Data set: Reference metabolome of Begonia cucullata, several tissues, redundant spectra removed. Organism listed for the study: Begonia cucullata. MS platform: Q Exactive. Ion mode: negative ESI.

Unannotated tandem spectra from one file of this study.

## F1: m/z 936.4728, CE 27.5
71.014; 142,
78.959; 163,
79.957; 200,
80.965; 602,
94.981; 145,
96.960; 950,
99.926; 240,
116.921; 153,
116.929; 999,
126.905; 452,
209.118; 268,
211.134; 139,
225.008; 143,
248.962; 135,
285.240; 136,
289.183; 122,
307.191; 143,
552.931; 156

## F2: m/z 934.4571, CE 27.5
68.995; 450,
71.082; 471,
79.957; 528,
80.965; 383,
83.055; 249,
96.960; 999,
112.986; 732,
116.929; 507,
193.031; 262,
349.280; 280,
609.258; 287

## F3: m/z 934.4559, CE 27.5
71.014; 202,
79.957; 348,
80.965; 614,
92.076; 137,
94.981; 230,
96.960; 999,
96.969; 200,
104.910; 148,
116.929; 359,
126.905; 170,
134.895; 216,
225.009; 145,
289.181; 331,
291.197; 251,
307.191; 328,
309.207; 487,
310.212; 395,
319.381; 138

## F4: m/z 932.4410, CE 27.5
68.051; 310,
79.957; 387,
80.965; 671,
85.030; 326,
96.960; 999,
99.883; 314,
105.849; 391,
160.089; 346,
309.208; 345,
892.080; 423

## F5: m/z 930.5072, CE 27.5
75.008; 473,
80.965; 999,
88.988; 648,
116.928; 501,
126.905; 619,
209.119; 612,
247.114; 420,
308.188; 461,
323.223; 468,
371.386; 442,
569.141; 474,
870.457; 521,
889.806; 605

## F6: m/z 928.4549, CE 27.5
75.009; 563,
88.988; 787,
116.928; 486,
126.905; 526,
171.102; 318,
209.118; 550,
253.092; 454,
291.196; 685,
307.193; 346,
309.207; 999,
310.210; 338,
327.218; 599,
328.222; 350,
341.233; 352,
740.742; 317,
890.471; 398,
892.477; 515,
928.445; 393

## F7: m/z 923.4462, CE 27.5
73.029; 22,
99.926; 108,
116.929; 999,
117.019; 47,
117.929; 37

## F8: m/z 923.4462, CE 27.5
73.029; 23,
99.926; 122,
116.929; 999,
117.019; 36,
117.929; 36

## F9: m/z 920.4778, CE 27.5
63.993; 493,
69.913; 287,
79.957; 159,
80.965; 263,
84.961; 69,
96.960; 140,
116.928; 174,
126.905; 999,
209.021; 69,
225.008; 108,
259.155; 87,
361.855; 63,
555.598; 66,
572.789; 69,
598.300; 67,
754.576; 69,
799.351; 88

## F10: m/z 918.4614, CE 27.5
71.013; 183,
78.959; 190,
80.965; 525,
96.960; 587,
116.928; 197,
126.905; 999,
197.119; 196,
198.121; 224,
277.217; 206,
278.222; 222,
279.221; 174,
287.161; 187,
289.180; 291,
293.213; 377,
294.211; 201,
451.768; 222,
648.662; 175,
898.715; 226

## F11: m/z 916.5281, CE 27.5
63.992; 465,
79.957; 402,
80.917; 329,
80.965; 999,
94.981; 297,
116.929; 513,
177.056; 315,
225.008; 484,
289.178; 264,
397.136; 245,
796.562; 242

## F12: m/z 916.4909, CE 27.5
79.957; 430,
80.965; 999,
96.960; 514,
116.929; 394,
171.102; 297,
309.209; 341,
341.233; 472,
355.249; 723,
356.250; 383,
384.248; 205,
391.012; 308,
601.991; 252,
626.486; 227

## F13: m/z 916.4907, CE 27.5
80.965; 455,
116.929; 999,
126.905; 927,
289.767; 272,
309.206; 647,
339.793; 338,
341.232; 341

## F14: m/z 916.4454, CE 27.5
70.967; 417,
88.989; 477,
116.928; 999,
183.202; 434,
303.984; 376,
524.688; 467,
759.865; 461

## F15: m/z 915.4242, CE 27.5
151.004; 42,
178.999; 23,
226.027; 34,
243.030; 79,
254.022; 36,
255.030; 55,
271.025; 365,
272.030; 28,
300.027; 512,
301.034; 142,
463.088; 999,
464.091; 74

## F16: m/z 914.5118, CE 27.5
71.014; 498,
72.993; 431,
78.959; 311,
79.957; 410,
80.965; 744,
96.960; 999,
116.929; 762,
124.113; 325,
152.996; 367,
356.235; 511,
406.459; 394,
481.250; 593,
488.264; 415

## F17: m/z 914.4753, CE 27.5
71.014; 240,
80.965; 265,
89.024; 243,
116.929; 224,
126.905; 613,
130.152; 177,
159.160; 179,
209.118; 999,
251.280; 185,
267.822; 211,
291.197; 248,
307.227; 432,
309.205; 269,
355.249; 233,
397.136; 378,
503.393; 193,
585.210; 203

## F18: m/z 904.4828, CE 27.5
63.993; 161,
73.032; 156,
80.965; 313,
96.960; 999,
127.110; 150,
149.857; 158,
200.852; 157,
231.141; 218,
510.567; 172,
623.491; 154,
904.486; 366

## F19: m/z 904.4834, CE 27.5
80.965; 934,
84.009; 999,
138.102; 859,
308.293; 981,
308.340; 851

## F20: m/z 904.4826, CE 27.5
62.985; 251,
78.919; 389,
80.917; 320,
96.960; 999,
377.020; 316,
390.434; 280,
814.051; 302,
904.489; 500

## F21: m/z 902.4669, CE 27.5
62.985; 681,
70.058; 999,
80.965; 610,
362.444; 268,
392.905; 263,
691.367; 307,
734.484; 329,
773.822; 321,
799.413; 354

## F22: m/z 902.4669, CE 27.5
62.985; 407,
79.957; 246,
80.965; 999,
116.929; 212,
141.178; 180,
240.101; 237,
307.191; 205,
703.402; 227,
726.252; 220,
743.459; 226,
762.145; 224

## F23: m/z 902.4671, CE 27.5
62.985; 289,
79.957; 336,
80.965; 999,
99.991; 295,
130.854; 333,
163.915; 295,
765.182; 337

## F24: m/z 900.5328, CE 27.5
62.985; 999,
63.993; 572,
79.957; 695,
80.965; 946,
96.960; 688,
109.031; 440,
277.216; 602,
278.221; 486,
342.237; 620,
413.466; 440,
553.813; 460,
787.355; 517,
788.709; 508,
837.111; 458

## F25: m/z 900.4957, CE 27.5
80.965; 999,
116.929; 665,
182.111; 613,
309.207; 667,
468.005; 613

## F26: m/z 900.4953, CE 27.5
62.985; 336,
62.993; 125,
63.992; 999,
69.922; 366,
71.014; 199,
79.957; 133,
80.965; 284,
126.905; 174,
158.897; 107,
163.112; 95,
309.206; 164,
337.327; 102,
397.224; 102

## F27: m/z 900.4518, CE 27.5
70.475; 999,
70.684; 552,
80.965; 566,
81.217; 534,
325.588; 481,
765.903; 511

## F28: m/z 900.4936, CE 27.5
62.985; 310,
63.993; 999,
75.008; 202,
78.959; 260,
79.957; 450,
80.965; 538,
96.960; 406,
277.218; 339,
305.173; 259,
356.786; 257,
373.035; 220,
568.135; 237,
900.481; 420

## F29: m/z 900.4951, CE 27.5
63.993; 522,
75.009; 339,
78.919; 999,
79.957; 331,
80.965; 470,
96.960; 410,
122.006; 276,
277.217; 547,
280.019; 378,
305.176; 492,
369.305; 349,
393.311; 325,
455.534; 357,
457.243; 349

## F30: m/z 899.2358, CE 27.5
151.004; 75,
178.998; 35,
243.030; 47,
255.030; 122,
271.025; 281,
272.030; 23,
300.027; 627,
301.035; 275,
609.146; 999,
610.149; 114

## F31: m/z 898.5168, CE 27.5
80.965; 999,
116.928; 351,
169.837; 306,
277.218; 360,
336.751; 338,
447.129; 314,
669.484; 324

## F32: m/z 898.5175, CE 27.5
63.993; 440,
71.014; 322,
75.009; 479,
80.965; 345,
89.063; 353,
101.951; 347,
116.929; 451,
150.191; 303,
277.217; 999,
278.222; 895,
289.710; 369,
338.943; 395,
341.234; 372,
712.179; 397

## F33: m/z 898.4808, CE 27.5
62.985; 634,
63.993; 321,
71.014; 452,
80.965; 549,
94.980; 390,
116.928; 377,
126.905; 326,
197.117; 386,
253.093; 633,
277.217; 848,
291.197; 647,
293.213; 833,
294.215; 524,
307.194; 429,
309.206; 999,
343.214; 638,
424.881; 338,
648.791; 348

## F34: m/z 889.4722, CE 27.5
116.929; 109,
136.892; 202,
197.118; 86,
209.119; 155,
235.082; 95,
253.093; 117,
289.180; 106,
291.197; 271,
307.191; 549,
309.207; 999,
325.202; 321,
543.280; 157,
545.296; 415,
766.413; 87,
835.484; 592,
836.485; 100,
853.495; 274,
889.473; 675

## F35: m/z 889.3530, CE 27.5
99.926; 103,
116.929; 999,
117.929; 39

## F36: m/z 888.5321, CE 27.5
61.988; 999

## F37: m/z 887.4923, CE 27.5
61.988; 999,
79.957; 66,
80.965; 171,
99.926; 63,
116.929; 324,
134.895; 61,
209.118; 172,
253.094; 83,
275.201; 66,
279.233; 64,
307.191; 209,
307.228; 319,
309.207; 80,
325.201; 77,
543.284; 87,
833.507; 250,
851.519; 78,
887.488; 545

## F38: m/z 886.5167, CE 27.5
61.988; 999

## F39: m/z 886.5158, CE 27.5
61.988; 999

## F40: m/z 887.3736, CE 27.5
99.926; 117,
116.929; 999,
117.929; 36,
171.103; 29,
327.217; 43,
341.233; 53

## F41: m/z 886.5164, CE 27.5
61.988; 999

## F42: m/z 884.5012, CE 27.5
61.988; 999

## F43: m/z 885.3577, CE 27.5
99.926; 111,
116.929; 999,
117.929; 38

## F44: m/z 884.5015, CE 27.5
61.988; 999

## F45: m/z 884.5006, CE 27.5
61.988; 999

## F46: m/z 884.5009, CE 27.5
61.988; 999

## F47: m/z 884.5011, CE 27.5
61.988; 999

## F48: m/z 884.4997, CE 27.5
61.988; 999

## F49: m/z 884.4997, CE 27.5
61.988; 999

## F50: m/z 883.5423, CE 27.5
61.988; 999,
71.014; 21,
85.029; 38,
101.024; 20,
171.103; 132,
211.134; 56,
229.144; 50,
235.082; 37,
253.093; 126,
277.217; 285,
291.197; 30,
309.207; 95,
327.217; 386,
328.221; 21,
545.297; 45,
563.306; 51

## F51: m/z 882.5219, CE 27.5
61.988; 999

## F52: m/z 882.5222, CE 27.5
61.988; 999

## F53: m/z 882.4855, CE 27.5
61.988; 999

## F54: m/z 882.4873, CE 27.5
61.988; 999,
71.014; 25,
101.024; 21,
223.134; 104,
224.138; 38,
277.217; 95,
278.220; 27,
327.218; 25,
397.135; 38

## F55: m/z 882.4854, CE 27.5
61.988; 999

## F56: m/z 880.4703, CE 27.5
61.988; 999,
293.212; 35,
309.207; 26

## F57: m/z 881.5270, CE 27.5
61.988; 110,
71.014; 41,
89.024; 28,
101.025; 30,
163.113; 26,
165.129; 54,
195.139; 56,
223.134; 60,
247.206; 63,
253.093; 195,
275.201; 46,
291.197; 900,
292.200; 59,
293.212; 748,
294.216; 51,
309.207; 999,
310.210; 68,
527.285; 44

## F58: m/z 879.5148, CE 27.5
71.014; 103,
78.986; 72,
79.957; 337,
80.965; 979,
94.981; 209,
101.025; 35,
106.981; 50,
122.976; 44,
125.024; 36,
134.976; 55,
148.992; 77,
152.986; 92,
164.986; 143,
225.007; 256,
279.233; 203,
291.197; 94,
309.207; 174,
879.511; 999

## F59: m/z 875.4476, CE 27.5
61.988; 863,
66.038; 299,
226.110; 383,
235.083; 413,
277.216; 563,
289.179; 380,
346.195; 342,
385.982; 311,
397.320; 325,
543.022; 306,
728.168; 369,
833.550; 465,
875.449; 999

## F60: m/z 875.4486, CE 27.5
61.988; 324,
235.082; 175,
253.092; 218,
277.217; 999,
289.180; 505,
307.193; 248,
330.228; 147,
370.039; 148,
875.452; 604

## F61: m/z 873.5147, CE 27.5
61.988; 314,
79.920; 68,
129.832; 67,
171.103; 577,
235.082; 182,
253.093; 231,
277.217; 999,
323.222; 63,
341.233; 581,
527.443; 64,
537.559; 69,
664.438; 67,
819.489; 154,
820.502; 62,
873.507; 498

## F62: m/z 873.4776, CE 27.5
61.988; 59,
101.024; 35,
116.928; 48,
197.118; 69,
235.082; 46,
253.093; 126,
289.181; 54,
291.197; 340,
293.213; 119,
307.191; 67,
309.207; 999,
310.210; 67,
527.286; 41,
545.297; 129,
739.422; 43,
819.489; 49,
837.498; 169,
873.475; 345

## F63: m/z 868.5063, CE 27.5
61.988; 999

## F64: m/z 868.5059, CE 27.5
61.988; 999

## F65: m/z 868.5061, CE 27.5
61.988; 999

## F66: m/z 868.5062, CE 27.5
61.988; 999

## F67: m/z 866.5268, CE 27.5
61.988; 999

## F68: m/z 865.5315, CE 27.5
61.988; 156,
71.014; 41,
80.965; 25,
101.024; 25,
165.128; 28,
235.082; 65,
247.206; 41,
253.093; 88,
277.217; 999,
278.221; 79,
291.197; 454,
292.199; 30,
309.207; 549,
310.210; 41

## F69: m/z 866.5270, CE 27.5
61.988; 999

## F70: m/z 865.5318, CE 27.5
61.988; 214,
71.014; 44,
89.024; 33,
101.024; 42,
113.024; 22,
163.113; 33,
165.128; 61,
179.144; 21,
247.206; 66,
253.093; 128,
273.186; 22,
277.217; 974,
278.221; 83,
291.197; 996,
292.200; 76,
309.207; 999,
310.210; 86,
527.286; 27

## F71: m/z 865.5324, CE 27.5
61.988; 999,
71.014; 39,
79.957; 25,
80.965; 103,
94.981; 31,
101.025; 24,
111.081; 34,
164.986; 24,
197.118; 204,
211.135; 31,
225.007; 35,
235.083; 43,
253.093; 83,
277.217; 571,
278.220; 35,
291.196; 84,
309.207; 243,
310.212; 22

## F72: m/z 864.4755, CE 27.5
61.988; 999

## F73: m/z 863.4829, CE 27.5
71.014; 76,
78.986; 63,
79.957; 209,
80.965; 782,
85.029; 28,
87.009; 28,
94.981; 156,
101.025; 22,
106.981; 32,
122.976; 34,
125.025; 30,
134.976; 57,
148.991; 68,
152.986; 64,
164.986; 113,
206.997; 42,
225.007; 223,
863.482; 999

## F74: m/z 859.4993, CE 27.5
61.988; 228,
71.014; 91,
95.978; 84,
209.118; 469,
253.093; 108,
277.217; 283,
279.232; 999,
289.180; 194,
307.192; 594,
325.202; 327,
543.282; 440,
736.436; 120,
805.518; 636,
806.508; 137,
823.516; 190,
828.312; 102,
859.492; 704
